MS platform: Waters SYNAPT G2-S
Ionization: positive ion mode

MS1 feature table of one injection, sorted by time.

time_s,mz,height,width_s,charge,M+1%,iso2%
1218,637.303,2.0e2,18,-,-,-
1219,139.122,2.6e2,15,-,-,-
1219,394.438,2.5e2,23,-,-,-
1219,141.004,2.0e2,22,-,-,-
1221,259.939,2.0e2,14,-,-,-
1222,496.955,2.6e2,21,-,-,-
1222,258.996,2.0e2,13,-,-,-
1222,134.963,1.9e2,8,-,-,-
1222,709.134,1.7e2,8,-,-,-
1223,689.190,2.7e2,21,-,-,-
1223,725.218,2.7e2,6,-,-,-
1223,221.083,2.5e2,12,-,-,-
1223,282.052,2.4e2,12,-,-,-
1223,480.973,1.9e2,16,-,-,-
1223,637.462,1.9e2,22,-,-,-
1223,502.499,1.7e2,17,-,-,-
1224,376.355,2.8e2,24,-,-,-
1224,207.031,2.3e2,26,-,-,-
1224,172.942,2.2e2,48,-,-,-
1225,143.038,2.6e2,8,-,-,-
1225,242.283,2.4e2,18,-,-,-
1225,788.227,1.9e2,30,-,-,-
1225,306.303,1.7e2,9,-,-,-
1227,281.088,2.8e2,13,-,-,-
1227,258.963,2.2e2,12,-,-,-
1227,403.411,2.2e2,8,-,-,-
1227,307.048,1.9e2,9,-,-,-
1228,335.339,4.6e2,48,-,-,-
1228,182.189,4.1e2,12,-,-,-
1228,571.595,2.4e2,23,-,-,-
1228,234.914,2.3e2,10,-,-,-
1228,400.983,1.8e2,7,-,-,-
1228,115.956,1.8e2,24,-,-,-
1229,180.977,3.2e2,17,-,-,-
1229,301.017,2.5e2,31,-,-,-
1229,392.904,2.1e2,7,-,-,-
1229,200.988,2.0e2,30,-,-,-
1229,258.970,1.8e2,10,-,-,-
1230,356.066,3.2e2,11,-,-,-
1230,552.630,3.1e2,11,-,-,-
